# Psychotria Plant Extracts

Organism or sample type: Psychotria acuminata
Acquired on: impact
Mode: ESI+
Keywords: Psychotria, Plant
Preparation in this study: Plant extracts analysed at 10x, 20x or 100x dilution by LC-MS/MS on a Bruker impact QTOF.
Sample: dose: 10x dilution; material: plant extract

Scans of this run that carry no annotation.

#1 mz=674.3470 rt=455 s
164.0701 <340> | 220.1333 <362> | 234.1429 <450> | 236.1678 <371> | 246.1472 <304> | 278.1395 <593> | 280.1516 <310> | 291.2062 <784> | 292.1549 <1000> | 292.2120 <289> | 293.1558 <316> | 335.1965 <705> | 336.1998 <331> | 403.2425 <310>

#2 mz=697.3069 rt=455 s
144.0811 <199> | 171.0901 <111> | 240.1185 <116> | 249.1388 <126> | 250.1463 <158> | 251.1513 <233> | 266.1101 <117> | 275.1574 <118> | 281.1321 <318> | 345.1622 <115> | 349.1543 <1000> | 350.1579 <495> | 445.1769 <128> | 697.3073 <127>

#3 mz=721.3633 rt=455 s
144.0809 <1000> | 178.0894 <120> | 221.1278 <154> | 281.1296 <118> | 282.1325 <112> | 309.1564 <126> | 321.1604 <240> | 339.1689 <111> | 364.1995 <375> | 365.2021 <115> | 381.1815 <116> | 399.1674 <128> | 435.1871 <133> | 437.1886 <160>

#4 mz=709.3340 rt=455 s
178.0878 <388> | 254.1159 <421> | 278.1411 <226> | 280.1541 <241> | 281.1292 <222> | 292.1517 <371> | 314.1400 <202> | 325.1910 <473> | 326.1380 <1000> | 327.1334 <261> | 335.1960 <470> | 369.1782 <487> | 370.1853 <242> | 433.1753 <974>

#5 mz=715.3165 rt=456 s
144.0806 <72> | 170.1013 <47> | 279.1073 <54> | 281.1284 <383> | 282.1313 <71> | 345.1607 <48> | 349.1525 <162> | 350.1584 <77> | 433.1746 <482> | 434.1763 <141> | 435.1931 <1000> | 436.1939 <301> | 713.2961 <155> | 715.3133 <173>

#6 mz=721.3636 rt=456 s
139.0367 <82> | 144.0804 <1000> | 173.1116 <91> | 221.1267 <249> | 222.1241 <78> | 309.1590 <122> | 321.1597 <110> | 323.1751 <106> | 325.1620 <113> | 335.1974 <116> | 364.1996 <415> | 365.2057 <156> | 381.1866 <200> | 399.1934 <88>

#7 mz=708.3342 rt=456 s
144.0811 <402> | 145.0834 <193> | 178.0846 <169> | 254.1230 <195> | 280.1534 <339> | 291.1987 <337> | 292.1555 <464> | 310.1620 <291> | 326.1386 <1000> | 327.1388 <234> | 335.1974 <440> | 352.1555 <180> | 369.1799 <385> | 433.1737 <376>

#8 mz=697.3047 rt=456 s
144.0816 <315> | 171.0945 <297> | 247.1251 <404> | 250.1440 <302> | 251.1554 <492> | 263.1501 <853> | 281.1266 <430> | 345.1543 <457> | 347.1394 <438> | 349.1545 <1000> | 350.1601 <401> | 351.1689 <404> | 377.1870 <329> | 387.1364 <348>

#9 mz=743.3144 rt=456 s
144.0799 <413> | 178.0828 <276> | 188.0693 <1000> | 281.1304 <336> | 349.1517 <370> | 351.1373 <336> | 352.1523 <355> | 353.1518 <353> | 376.1685 <505> | 381.1776 <488> | 421.2082 <306> | 465.2030 <595> | 699.3041 <268> | 701.3394 <332>

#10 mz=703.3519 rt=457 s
144.0819 <1000> | 145.0839 <114> | 170.0973 <67> | 178.0856 <91> | 221.1279 <91> | 250.1462 <78> | 251.1538 <136> | 263.1552 <94> | 281.1285 <98> | 307.1432 <75> | 309.1593 <69> | 351.1680 <73> | 364.2047 <148> | 701.3342 <401>

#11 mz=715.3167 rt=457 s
144.0814 <357> | 165.0560 <166> | 166.0933 <164> | 281.1288 <854> | 307.1512 <168> | 309.1632 <212> | 349.1564 <473> | 433.1757 <531> | 434.1768 <166> | 435.1906 <1000> | 436.1942 <503> | 587.2618 <162> | 713.2882 <297> | 715.3141 <234>

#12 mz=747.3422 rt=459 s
144.0815 <270> | 188.0719 <292> | 221.1290 <270> | 261.1022 <196> | 263.1190 <245> | 281.1278 <334> | 287.1163 <1000> | 288.1191 <322> | 376.1667 <260> | 379.1671 <201> | 457.1988 <527> | 458.2073 <219> | 463.1886 <242> | 559.2318 <197>

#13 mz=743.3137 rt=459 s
263.1162 <180> | 281.1283 <1000> | 282.1318 <321> | 287.1178 <929> | 288.1190 <225> | 363.1403 <180> | 393.1419 <306> | 395.1615 <463> | 457.2016 <666> | 458.2039 <375> | 463.1860 <848> | 464.1877 <292> | 559.2292 <202> | 743.3085 <391>

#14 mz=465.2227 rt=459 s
139.0353 <230> | 140.0711 <178> | 144.0812 <1000> | 170.0987 <143> | 208.0970 <451> | 211.0953 <146> | 221.1105 <238> | 240.1218 <248> | 250.0817 <188> | 317.1272 <166> | 319.1450 <151> | 351.1688 <392> | 352.1591 <164> | 386.1550 <149>

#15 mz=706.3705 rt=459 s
144.0815 <1000> | 145.0831 <191> | 221.1275 <127> | 292.1569 <90> | 307.1437 <173> | 308.1432 <83> | 309.1566 <116> | 310.1615 <68> | 321.1619 <68> | 352.1569 <63> | 364.2011 <173> | 365.2018 <95> | 381.1788 <62> | 704.3455 <67>

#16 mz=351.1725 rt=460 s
128.0628 <133> | 144.0816 <1000> | 145.0861 <130> | 154.0662 <300> | 155.0722 <376> | 168.0816 <258> | 169.0821 <149> | 170.0971 <700> | 209.1089 <138> | 221.1044 <135> | 247.1235 <136> | 249.1380 <161> | 251.1529 <155> | 263.1519 <151>

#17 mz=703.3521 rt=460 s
144.0813 <1000> | 145.0840 <100> | 221.1261 <56> | 251.1526 <75> | 263.1533 <77> | 277.1727 <49> | 307.1447 <203> | 308.1441 <64> | 309.1571 <88> | 321.1593 <63> | 351.1679 <48> | 364.2012 <94> | 381.1781 <62> | 701.3318 <287>

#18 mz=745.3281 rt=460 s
144.0793 <200> | 263.1194 <236> | 281.1287 <696> | 287.1169 <1000> | 288.1170 <242> | 349.1532 <276> | 376.1668 <229> | 395.1613 <322> | 457.1996 <845> | 458.2041 <303> | 463.1871 <331> | 559.2344 <286> | 560.2357 <229> | 745.3206 <315>

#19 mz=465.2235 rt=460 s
138.0556 <170> | 139.0382 <155> | 144.0808 <1000> | 170.0941 <145> | 176.0709 <102> | 208.0983 <539> | 209.1038 <243> | 211.0952 <118> | 240.1210 <179> | 282.1093 <114> | 289.0983 <145> | 350.1584 <105> | 351.1699 <336> | 352.1648 <142>

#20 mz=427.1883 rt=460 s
129.0684 <144> | 130.0645 <1000> | 154.0673 <141> | 157.0835 <162> | 170.0885 <141> | 180.0826 <182> | 188.0725 <230> | 220.1149 <185> | 221.1087 <172> | 247.1189 <243> | 249.1338 <373> | 267.1127 <352> | 295.1425 <385> | 296.1481 <207>

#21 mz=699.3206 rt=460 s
144.0815 <1000> | 178.0863 <70> | 251.1543 <89> | 263.1559 <78> | 277.1692 <71> | 307.1435 <136> | 309.1586 <133> | 349.1549 <126> | 351.1709 <67> | 352.1561 <111> | 364.1985 <146> | 381.1826 <101> | 421.2122 <73> | 571.2731 <100>

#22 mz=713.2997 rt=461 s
144.0807 <726> | 281.1315 <586> | 287.1156 <828> | 288.1203 <263> | 305.1258 <671> | 306.1371 <278> | 337.1526 <1000> | 347.1339 <397> | 349.1549 <858> | 350.1541 <437> | 351.1638 <556> | 433.1895 <367> | 435.1927 <644> | 457.2040 <395>

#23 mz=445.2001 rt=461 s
130.0634 <185> | 139.0394 <1000> | 144.0818 <484> | 146.0575 <130> | 158.0987 <137> | 180.0780 <134> | 188.0703 <201> | 210.1283 <162> | 248.0699 <172> | 290.1179 <238> | 308.1253 <264> | 335.1379 <209> | 340.1538 <243> | 396.1424 <164>

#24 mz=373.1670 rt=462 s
115.0519 <138> | 128.0489 <94> | 144.0809 <1000> | 145.0846 <135> | 210.0916 <126> | 216.1007 <204> | 217.1058 <99> | 259.1276 <120> | 261.1016 <170> | 269.1284 <120> | 274.0977 <104> | 279.1125 <104> | 314.1307 <269> | 320.1009 <129>

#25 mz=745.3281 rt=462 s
144.0834 <281> | 188.0686 <283> | 263.1194 <279> | 281.1297 <771> | 287.1152 <1000> | 288.1239 <382> | 349.1500 <298> | 351.1688 <512> | 376.1587 <698> | 393.1387 <385> | 395.1566 <430> | 457.1998 <350> | 458.2022 <283> | 463.1885 <510>

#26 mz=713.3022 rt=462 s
144.0817 <238> | 248.1296 <217> | 263.1054 <254> | 281.1308 <679> | 287.1203 <714> | 289.1342 <240> | 305.1263 <379> | 337.1534 <473> | 345.1375 <203> | 349.1522 <827> | 351.1665 <612> | 435.1905 <1000> | 457.1959 <305> | 612.2500 <245>

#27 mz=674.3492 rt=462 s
144.0812 <384> | 162.0888 <266> | 164.0741 <308> | 208.0976 <266> | 234.1466 <218> | 251.1473 <233> | 278.1406 <208> | 280.1563 <477> | 281.1308 <227> | 292.1508 <1000> | 307.1463 <242> | 335.1974 <305> | 347.1730 <275> | 352.1567 <266>

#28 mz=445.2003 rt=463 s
130.0656 <167> | 139.0393 <1000> | 144.0811 <401> | 156.0809 <241> | 168.0803 <194> | 188.0705 <209> | 194.0849 <140> | 210.0927 <164> | 248.0709 <209> | 308.1281 <246> | 335.1386 <160> | 340.1517 <288> | 396.1407 <258> | 397.1424 <132>

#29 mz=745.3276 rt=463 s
146.0603 <681> | 178.0846 <238> | 188.0717 <1000> | 221.1291 <381> | 281.1280 <273> | 351.1308 <278> | 351.1706 <305> | 352.1617 <280> | 353.1465 <239> | 354.1662 <282> | 376.1643 <633> | 381.1755 <326> | 408.1907 <646> | 465.2051 <397>

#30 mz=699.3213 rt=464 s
144.0814 <1000> | 145.0849 <57> | 221.1280 <37> | 249.1373 <41> | 250.1454 <45> | 251.1528 <78> | 263.1519 <37> | 277.1682 <45> | 281.1293 <34> | 307.1442 <270> | 309.1583 <80> | 321.1577 <33> | 364.2015 <43> | 381.1808 <42>

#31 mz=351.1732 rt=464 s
128.0626 <108> | 143.0823 <162> | 144.0816 <1000> | 154.0650 <195> | 155.0726 <359> | 156.0799 <141> | 168.0823 <154> | 169.0847 <106> | 170.0972 <838> | 235.1221 <155> | 249.1363 <213> | 251.1544 <123> | 261.1385 <136> | 263.1536 <308>

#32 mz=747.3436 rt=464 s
144.0821 <316> | 146.0599 <564> | 178.0859 <373> | 188.0704 <1000> | 221.1287 <686> | 281.1318 <318> | 351.1709 <792> | 352.1638 <327> | 353.1515 <365> | 376.1648 <489> | 381.1801 <280> | 408.1896 <478> | 744.2996 <296> | 745.3148 <306>

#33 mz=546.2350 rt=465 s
144.0823 <1000> | 145.0806 <232> | 169.0741 <209> | 171.0891 <269> | 218.0833 <264> | 235.1199 <232> | 247.1241 <256> | 250.1442 <402> | 252.0701 <238> | 281.1306 <392> | 311.0941 <224> | 387.1773 <206> | 391.1416 <245> | 475.7014 <230>

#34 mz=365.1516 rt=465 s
144.0789 <332> | 145.0832 <71> | 155.0747 <111> | 168.0814 <76> | 170.0975 <226> | 221.1080 <102> | 224.0944 <92> | 249.1072 <131> | 274.1107 <117> | 277.1332 <93> | 281.1268 <76> | 305.1232 <150> | 333.1245 <1000> | 334.1271 <216>

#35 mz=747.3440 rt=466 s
144.0798 <399> | 146.0609 <355> | 188.0708 <867> | 221.1268 <490> | 281.1310 <314> | 351.1694 <1000> | 352.1688 <457> | 376.1613 <976> | 377.1719 <406> | 408.1891 <404> | 465.1979 <337> | 466.1973 <253> | 744.3087 <263> | 745.3224 <350>

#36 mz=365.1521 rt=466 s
144.0796 <273> | 154.0662 <102> | 155.0686 <128> | 168.0795 <167> | 169.0840 <144> | 170.0983 <143> | 221.1029 <106> | 222.1149 <98> | 236.1038 <121> | 249.1011 <107> | 264.0975 <98> | 305.1246 <156> | 333.1229 <1000> | 334.1259 <354>

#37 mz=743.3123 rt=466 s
144.0788 <231> | 170.0950 <167> | 188.0723 <279> | 249.1055 <222> | 281.1282 <454> | 351.1704 <1000> | 352.1695 <224> | 353.1804 <187> | 376.1643 <452> | 419.1966 <158> | 463.1842 <437> | 465.1971 <208> | 669.3151 <235> | 743.3033 <493>

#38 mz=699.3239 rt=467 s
144.0814 <117> | 221.1073 <147> | 251.1544 <85> | 265.1333 <214> | 266.1362 <53> | 279.1117 <88> | 281.1289 <1000> | 282.1313 <170> | 349.1533 <152> | 350.1579 <52> | 419.1961 <979> | 420.1992 <245> | 421.2088 <93> | 699.3152 <334>

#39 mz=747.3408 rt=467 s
188.0699 <923> | 221.1275 <340> | 351.1294 <700> | 351.1658 <388> | 363.1714 <469> | 365.1464 <350> | 376.1632 <1000> | 395.1573 <608> | 396.1526 <417> | 419.1963 <333> | 465.2014 <679> | 466.1990 <354> | 669.3062 <363> | 745.3156 <400>

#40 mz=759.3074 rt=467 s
221.1133 <107> | 261.0935 <161> | 279.1106 <136> | 281.1286 <824> | 282.1269 <209> | 307.1101 <249> | 308.1071 <134> | 325.1156 <237> | 361.1207 <118> | 393.1439 <190> | 395.1399 <139> | 479.1800 <1000> | 480.1830 <245> | 759.3043 <623>

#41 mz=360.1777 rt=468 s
115.0538 <99> | 117.0680 <274> | 119.8441 <105> | 143.0728 <89> | 144.0815 <1000> | 145.0851 <222> | 207.0952 <90> | 209.1093 <135> | 219.0924 <100> | 221.1089 <97> | 235.1234 <148> | 237.1038 <371> | 251.1474 <90> | 349.1599 <94>

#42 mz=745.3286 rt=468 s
144.0821 <110> | 281.1281 <524> | 287.1167 <171> | 349.1552 <123> | 395.1588 <434> | 396.1616 <153> | 419.1997 <158> | 421.2112 <215> | 457.1996 <138> | 465.2017 <1000> | 466.2059 <255> | 669.3035 <151> | 713.2961 <178> | 745.3215 <486>

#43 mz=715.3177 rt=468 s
144.0817 <128> | 237.1017 <118> | 263.1153 <154> | 264.1177 <83> | 279.1118 <84> | 281.1303 <408> | 282.1332 <117> | 349.1586 <180> | 350.1487 <80> | 435.1910 <1000> | 436.1931 <180> | 437.2019 <105> | 683.2965 <88> | 715.3127 <189>

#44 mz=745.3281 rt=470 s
144.0821 <97> | 281.1282 <399> | 282.1302 <101> | 363.1717 <79> | 376.1647 <75> | 395.1585 <106> | 419.1950 <156> | 421.2122 <129> | 465.2027 <1000> | 466.2056 <218> | 669.3062 <192> | 701.3272 <107> | 713.2899 <70> | 745.3199 <350>

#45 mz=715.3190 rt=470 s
221.1092 <337> | 263.1170 <145> | 265.0953 <198> | 281.1292 <830> | 282.1365 <137> | 307.1399 <131> | 317.1311 <190> | 348.1439 <139> | 349.1505 <201> | 435.1911 <1000> | 436.2017 <243> | 437.2073 <564> | 438.2044 <227> | 683.2902 <124>

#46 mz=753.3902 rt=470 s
144.0819 <1000> | 166.0797 <130> | 203.2493 <155> | 221.1249 <321> | 281.1313 <205> | 293.1504 <172> | 308.1347 <133> | 309.1610 <229> | 323.1792 <140> | 343.1486 <133> | 352.1532 <150> | 353.0182 <140> | 365.2054 <229> | 687.4319 <138>

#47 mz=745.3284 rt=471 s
263.0822 <79> | 267.1127 <111> | 281.1290 <676> | 282.1331 <115> | 363.1703 <93> | 419.1960 <200> | 420.1996 <87> | 421.2126 <217> | 465.2025 <1000> | 466.2047 <295> | 641.3119 <96> | 669.3074 <190> | 670.3101 <105> | 745.3228 <275>

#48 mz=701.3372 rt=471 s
144.0811 <1000> | 145.0843 <138> | 281.1289 <794> | 282.1326 <138> | 307.1466 <139> | 349.1562 <111> | 351.1697 <208> | 364.2019 <175> | 419.1959 <201> | 420.1985 <104> | 421.2120 <704> | 422.2173 <149> | 699.3194 <162> | 701.3355 <416>

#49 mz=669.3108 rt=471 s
279.1124 <337> | 280.1173 <51> | 281.1277 <207> | 282.1307 <65> | 285.1312 <32> | 315.1491 <76> | 316.1514 <45> | 345.1596 <1000> | 346.1613 <262> | 347.1652 <33> | 359.1706 <46> | 360.1824 <40> | 389.1847 <322> | 390.1854 <92>

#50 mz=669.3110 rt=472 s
279.1117 <231> | 280.1140 <50> | 281.1279 <218> | 282.1307 <49> | 285.1377 <33> | 287.1515 <40> | 315.1474 <101> | 331.1415 <45> | 345.1594 <1000> | 346.1626 <297> | 347.1679 <39> | 359.1748 <68> | 389.1849 <551> | 390.1887 <185>

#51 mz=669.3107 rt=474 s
271.1335 <94> | 279.1125 <390> | 280.1137 <89> | 281.1310 <222> | 315.1439 <188> | 331.1451 <88> | 345.1606 <1000> | 346.1620 <244> | 347.1682 <129> | 359.1738 <109> | 389.1877 <597> | 390.1874 <173> | 391.1864 <86> | 669.3021 <109>

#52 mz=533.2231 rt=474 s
144.0815 <257> | 170.0955 <281> | 171.0914 <254> | 247.0871 <908> | 247.1181 <235> | 248.0908 <164> | 262.0965 <272> | 274.0969 <654> | 287.1166 <391> | 307.1435 <387> | 308.1425 <235> | 457.2024 <1000> | 458.2041 <263> | 501.1905 <355>

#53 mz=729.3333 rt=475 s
144.0816 <85> | 221.1077 <1000> | 222.1120 <169> | 223.1217 <55> | 249.1019 <97> | 279.1127 <78> | 281.1294 <671> | 282.1315 <126> | 333.1213 <48> | 347.1393 <48> | 349.1544 <88> | 350.1591 <76> | 449.2068 <145> | 729.3284 <493>

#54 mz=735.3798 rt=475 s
144.0813 <1000> | 145.0843 <165> | 178.0871 <98> | 221.1282 <249> | 307.1459 <71> | 309.1584 <107> | 321.1613 <225> | 339.1683 <113> | 340.1708 <93> | 352.1555 <59> | 364.2006 <512> | 365.2033 <187> | 366.2022 <49> | 381.1793 <72>

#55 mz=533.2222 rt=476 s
144.0820 <469> | 168.0799 <244> | 170.0979 <474> | 247.0853 <582> | 247.1181 <277> | 262.0975 <456> | 274.0986 <995> | 275.1143 <456> | 287.1200 <456> | 307.1424 <751> | 457.1998 <1000> | 458.2045 <656> | 459.1955 <244> | 501.1902 <238>

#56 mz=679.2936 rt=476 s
280.1142 <94> | 281.1277 <334> | 282.1299 <100> | 313.1014 <114> | 327.1130 <122> | 328.1162 <110> | 343.1488 <101> | 368.1482 <104> | 370.1562 <76> | 399.1696 <1000> | 400.1725 <314> | 401.1823 <105> | 647.2689 <89> | 679.2898 <662>

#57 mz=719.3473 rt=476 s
144.0819 <440> | 170.0883 <149> | 171.0891 <167> | 221.1137 <237> | 222.1163 <203> | 267.1063 <163> | 281.1274 <1000> | 282.1316 <458> | 332.1653 <185> | 350.1675 <152> | 351.1711 <147> | 381.1750 <216> | 421.2389 <235> | 717.3325 <159>

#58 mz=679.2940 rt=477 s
165.0576 <93> | 185.1051 <91> | 212.0997 <102> | 225.1227 <91> | 238.0543 <100> | 281.1269 <365> | 294.1528 <96> | 327.1145 <136> | 329.1247 <164> | 367.1419 <110> | 399.1733 <1000> | 400.1716 <233> | 401.1829 <201> | 679.2900 <327>

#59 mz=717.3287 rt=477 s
144.0805 <475> | 170.0998 <186> | 237.1017 <158> | 249.1055 <188> | 249.1355 <158> | 281.1294 <1000> | 282.1300 <162> | 350.1568 <164> | 365.1523 <190> | 421.2105 <235> | 433.2018 <156> | 435.2089 <257> | 436.1934 <158> | 687.3192 <214>

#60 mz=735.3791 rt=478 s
144.0813 <1000> | 145.0850 <149> | 166.0841 <53> | 178.0873 <192> | 179.0896 <54> | 221.1298 <216> | 281.1291 <233> | 282.1315 <88> | 309.1589 <95> | 321.1593 <107> | 352.1596 <70> | 364.2016 <598> | 365.2035 <217> | 381.1835 <72>

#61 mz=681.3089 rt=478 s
144.0781 <283> | 221.1064 <142> | 281.1290 <1000> | 282.1315 <195> | 315.1098 <140> | 329.1273 <361> | 331.1433 <936> | 332.1430 <243> | 369.1605 <159> | 399.1693 <407> | 401.1860 <616> | 402.1853 <173> | 403.1969 <157> | 681.3072 <211>

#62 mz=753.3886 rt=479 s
129.9879 <139> | 143.0746 <219> | 144.0815 <1000> | 170.0910 <166> | 174.0935 <130> | 178.0840 <176> | 221.1264 <212> | 240.1349 <132> | 300.1638 <149> | 304.0868 <132> | 309.1612 <387> | 323.1733 <344> | 364.2031 <409> | 365.2175 <207>

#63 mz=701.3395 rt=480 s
144.0818 <104> | 265.0983 <81> | 267.1487 <50> | 281.1290 <287> | 282.1316 <53> | 297.1224 <33> | 319.1807 <33> | 351.1693 <31> | 377.1854 <37> | 419.1964 <47> | 421.2133 <1000> | 422.2166 <317> | 423.2180 <48> | 701.3333 <307>

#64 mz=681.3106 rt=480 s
144.0823 <148> | 281.1277 <1000> | 282.1306 <197> | 283.1369 <115> | 329.1276 <229> | 330.1364 <204> | 331.1428 <190> | 332.1499 <92> | 342.1308 <91> | 399.1703 <123> | 401.1862 <939> | 402.1888 <219> | 650.2872 <101> | 681.3095 <724>

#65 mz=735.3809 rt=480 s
144.0800 <1000> | 145.0843 <211> | 221.1279 <227> | 281.1280 <316> | 339.1677 <177> | 352.1460 <175> | 359.1043 <218> | 364.2026 <583> | 377.1116 <317> | 381.1775 <225> | 391.1284 <557> | 392.1328 <198> | 409.1394 <919> | 410.1445 <233>

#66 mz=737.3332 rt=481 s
144.0810 <556> | 165.0549 <282> | 227.0836 <231> | 289.0586 <253> | 321.0800 <165> | 331.1062 <138> | 359.1026 <473> | 363.1323 <282> | 377.1124 <532> | 391.1277 <949> | 392.1319 <243> | 409.1400 <1000> | 410.1421 <234> | 737.3310 <163>

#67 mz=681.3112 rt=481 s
144.0804 <116> | 170.0983 <121> | 281.1281 <1000> | 282.1264 <274> | 299.1218 <117> | 302.1065 <105> | 315.1129 <122> | 329.1305 <185> | 330.1279 <116> | 331.1474 <154> | 345.1604 <208> | 369.1558 <228> | 401.1845 <625> | 402.1893 <272>

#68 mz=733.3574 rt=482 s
144.0809 <688> | 209.0684 <204> | 281.1256 <234> | 289.0595 <230> | 289.1007 <216> | 341.0912 <222> | 359.1061 <488> | 363.1334 <276> | 364.2057 <255> | 377.1156 <854> | 391.1295 <800> | 392.1368 <284> | 409.1369 <1000> | 733.3560 <232>

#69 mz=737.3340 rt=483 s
144.0813 <615> | 165.0550 <200> | 221.1258 <202> | 226.0775 <196> | 227.0802 <250> | 313.0964 <261> | 339.0963 <244> | 359.0987 <241> | 363.1308 <244> | 373.1219 <189> | 377.1132 <502> | 378.1125 <233> | 391.1294 <1000> | 409.1399 <692>

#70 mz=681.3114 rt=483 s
144.0780 <330> | 251.1600 <335> | 279.1129 <405> | 281.1292 <1000> | 282.1282 <388> | 315.1122 <321> | 329.1284 <399> | 330.1342 <249> | 331.1451 <385> | 345.1591 <673> | 401.1838 <654> | 402.1900 <327> | 482.1721 <251> | 681.3052 <489>

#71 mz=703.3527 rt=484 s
139.0409 <130> | 144.0820 <1000> | 145.0848 <195> | 170.0967 <90> | 281.1301 <218> | 309.1602 <121> | 332.1769 <108> | 351.1693 <85> | 352.1550 <215> | 364.2004 <115> | 381.1785 <259> | 421.2113 <416> | 422.2123 <115> | 701.3289 <148>

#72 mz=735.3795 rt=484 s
144.0808 <1000> | 145.0823 <89> | 146.0891 <85> | 221.1291 <203> | 309.1625 <188> | 310.1557 <86> | 321.1584 <88> | 334.1481 <76> | 363.1697 <74> | 364.2033 <343> | 391.1315 <79> | 409.1494 <102> | 704.3508 <82> | 733.3474 <106>

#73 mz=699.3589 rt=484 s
144.0807 <904> | 185.1052 <226> | 281.1294 <796> | 282.1324 <202> | 309.1631 <214> | 345.1618 <254> | 349.1516 <302> | 352.1510 <210> | 363.1682 <386> | 417.1807 <202> | 421.2136 <534> | 537.3130 <284> | 697.3019 <260> | 699.3543 <1000>

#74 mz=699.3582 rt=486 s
139.0389 <89> | 143.0726 <76> | 144.0818 <1000> | 221.1255 <85> | 249.1357 <121> | 281.1283 <76> | 309.1604 <114> | 319.1465 <78> | 321.1575 <75> | 351.1724 <160> | 364.2017 <141> | 381.1808 <93> | 421.2117 <121> | 699.3569 <103>

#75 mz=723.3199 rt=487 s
279.1129 <62> | 280.1151 <36> | 281.1300 <72> | 301.0963 <211> | 302.0994 <39> | 303.1101 <53> | 304.1157 <26> | 319.0999 <23> | 319.1451 <50> | 320.1011 <26> | 341.1248 <47> | 373.1529 <1000> | 374.1554 <270> | 375.1501 <41>

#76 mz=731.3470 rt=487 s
144.0818 <396> | 221.1082 <1000> | 222.1112 <305> | 223.1227 <357> | 279.1118 <333> | 281.1292 <506> | 283.1421 <211> | 349.1605 <166> | 385.1168 <142> | 449.2045 <211> | 547.2439 <135> | 699.3141 <288> | 700.3065 <127> | 731.3428 <908>

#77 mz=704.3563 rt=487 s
143.0719 <48> | 144.0817 <1000> | 145.0834 <122> | 178.0855 <55> | 249.1396 <66> | 281.1259 <36> | 309.1597 <97> | 321.1602 <41> | 322.1665 <49> | 349.1530 <40> | 350.1583 <93> | 352.1538 <48> | 364.2023 <108> | 381.1777 <79>

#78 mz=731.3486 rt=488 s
144.0822 <455> | 221.1073 <1000> | 222.1100 <181> | 223.1246 <195> | 224.1284 <70> | 279.1119 <171> | 281.1284 <283> | 283.1437 <98> | 333.1251 <63> | 419.1922 <64> | 449.2021 <154> | 547.2391 <59> | 699.3226 <92> | 731.3411 <347>

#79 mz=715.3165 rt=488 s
144.0808 <59> | 221.1075 <44> | 237.1006 <77> | 263.1162 <197> | 264.1179 <86> | 281.1282 <849> | 282.1283 <141> | 304.1159 <44> | 349.1566 <51> | 350.1514 <45> | 435.1909 <1000> | 436.1945 <302> | 437.1976 <76> | 715.3115 <110>

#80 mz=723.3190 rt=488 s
144.0801 <281> | 170.0923 <102> | 181.1193 <97> | 221.1111 <179> | 279.1107 <138> | 281.1252 <399> | 282.1280 <188> | 301.0894 <218> | 303.1133 <241> | 371.8938 <106> | 373.1527 <1000> | 374.1566 <263> | 375.0901 <102> | 457.1084 <111>

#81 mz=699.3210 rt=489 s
144.0807 <1000> | 170.0979 <163> | 171.0900 <165> | 222.1020 <219> | 249.1379 <243> | 250.1427 <147> | 305.1332 <147> | 322.1656 <172> | 332.1783 <184> | 334.1390 <147> | 350.1618 <215> | 352.1538 <271> | 381.1832 <306> | 699.3107 <175>

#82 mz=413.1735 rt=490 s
139.0396 <1000> | 144.0806 <450> | 146.0600 <157> | 156.0846 <164> | 168.0808 <164> | 169.0788 <402> | 184.1090 <159> | 188.0707 <441> | 191.0705 <146> | 220.0705 <216> | 308.1256 <204> | 335.1387 <164> | 340.1543 <177> | 395.1593 <196>

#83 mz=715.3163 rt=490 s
137.0964 <48> | 144.0814 <76> | 170.0934 <50> | 263.1176 <198> | 279.1074 <55> | 281.1284 <624> | 282.1292 <125> | 349.1566 <52> | 403.1786 <84> | 434.1763 <51> | 435.1902 <1000> | 436.1965 <221> | 437.2012 <87> | 715.3102 <215>

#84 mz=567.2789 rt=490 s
144.0823 <75> | 204.1000 <31> | 206.0889 <28> | 221.1082 <224> | 222.1098 <59> | 234.1191 <39> | 261.1418 <44> | 288.1564 <31> | 345.1584 <70> | 347.1741 <178> | 348.1800 <44> | 397.1896 <57> | 535.2413 <40> | 567.2736 <1000>

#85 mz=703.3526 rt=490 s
139.0370 <89> | 144.0812 <1000> | 145.0847 <139> | 166.0870 <99> | 249.1364 <107> | 281.1271 <92> | 309.1619 <160> | 332.1754 <139> | 351.1714 <82> | 352.1545 <162> | 363.1737 <95> | 364.1732 <98> | 381.1829 <307> | 382.1830 <125>

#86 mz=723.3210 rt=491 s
279.1125 <348> | 280.1150 <85> | 281.1282 <49> | 282.1282 <29> | 289.0954 <30> | 301.0947 <994> | 302.0970 <207> | 303.1071 <60> | 319.1024 <37> | 341.1235 <69> | 342.1319 <34> | 373.1530 <1000> | 374.1548 <301> | 375.1612 <52>

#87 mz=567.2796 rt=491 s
144.0787 <64> | 204.1009 <28> | 221.1075 <313> | 222.1084 <37> | 247.1266 <28> | 261.1382 <41> | 262.1448 <27> | 279.1104 <31> | 345.1577 <68> | 347.1755 <171> | 348.1815 <50> | 385.1887 <24> | 535.2478 <58> | 567.2755 <1000>

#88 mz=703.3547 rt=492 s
144.0812 <1000> | 145.0849 <183> | 166.0855 <91> | 170.1020 <112> | 199.1277 <98> | 281.1289 <168> | 309.1621 <127> | 320.1306 <101> | 332.1720 <148> | 351.1700 <131> | 352.1536 <160> | 363.1688 <180> | 381.1808 <425> | 382.1822 <128>

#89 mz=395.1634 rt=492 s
118.0655 <134> | 130.0665 <175> | 144.0800 <188> | 154.0660 <682> | 156.0796 <256> | 167.0738 <196> | 168.0808 <1000> | 169.0837 <165> | 180.0800 <256> | 195.0926 <139> | 196.0748 <194> | 214.0866 <195> | 236.0713 <208> | 241.0968 <180>

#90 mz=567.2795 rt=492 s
204.1039 <49> | 206.0842 <65> | 221.1071 <300> | 222.1121 <47> | 261.1392 <51> | 281.1330 <47> | 305.1253 <57> | 345.1581 <72> | 347.1701 <182> | 349.1729 <52> | 383.1774 <73> | 397.1979 <97> | 535.2408 <73> | 567.2740 <1000>

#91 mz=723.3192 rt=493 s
279.1104 <106> | 280.1187 <121> | 281.1281 <691> | 282.1309 <244> | 289.0936 <109> | 301.0959 <654> | 302.0992 <132> | 303.1090 <384> | 309.1502 <97> | 331.9666 <91> | 341.1212 <160> | 358.0803 <90> | 373.1528 <1000> | 374.1573 <483>
